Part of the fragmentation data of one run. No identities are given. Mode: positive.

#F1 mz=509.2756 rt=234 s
top [>70%]: 180.102
high [30-70%]: 144.080
mid [10-30%]: 217.097
low [<10%]: 92.958 168.102

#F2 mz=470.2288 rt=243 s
top [>70%]: 345.144
mid [10-30%]: 346.148
low [<10%]: 81.071 95.086 121.102

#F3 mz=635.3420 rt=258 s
top [>70%]: 331.162
high [30-70%]: 202.084
mid [10-30%]: 140.068 148.073 204.064 206.078 327.167
low [<10%]: 110.981 332.167 385.018

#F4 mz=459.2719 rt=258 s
top [>70%]: 459.268
mid [10-30%]: 81.070 95.086
low [<10%]: 121.101 159.118 329.172 395.296 423.290 441.253 441.305

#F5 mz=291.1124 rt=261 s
top [>70%]: 289.097 291.113

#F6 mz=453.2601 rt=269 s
top [>70%]: 453.260
mid [10-30%]: 81.070 109.102 119.086 121.101 133.101 355.262
low [<10%]: 69.071 157.101 213.165

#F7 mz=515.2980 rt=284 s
top [>70%]: 515.293
mid [10-30%]: 497.283
low [<10%]: 75.982

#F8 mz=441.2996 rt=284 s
top [>70%]: 109.102 441.305
high [30-70%]: 69.071 81.070 95.086 107.086 159.117 277.144 289.144 331.191

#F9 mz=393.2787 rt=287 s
top [>70%]: 157.101
high [30-70%]: 195.117 197.132 209.132 393.276
mid [10-30%]: 95.086 183.117 223.149 237.164 251.179

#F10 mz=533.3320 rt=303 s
top [>70%]: 80.949 268.279 293.150 308.751
high [30-70%]: 62.979 67.017

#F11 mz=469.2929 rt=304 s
top [>70%]: 109.101 121.101 173.133 289.324 329.956

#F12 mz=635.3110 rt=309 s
top [>70%]: 349.143
high [30-70%]: 367.154
mid [10-30%]: 180.102 224.059 331.136 510.224
low [<10%]: 140.068 242.070 385.143 456.216

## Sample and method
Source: Rattus norvegicus
MS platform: Q Exactive
Material: feces
Extract: methanol-water methanol-water (1:1)
Strain: Sprague Dawley
Latitude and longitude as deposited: 42.06 N, 87.67 W
Sleep: ad libitum
Treatment: control diet
Method: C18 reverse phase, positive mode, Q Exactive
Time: time point 4
Study: ONR Primary - Stool and Plasma
MassIVE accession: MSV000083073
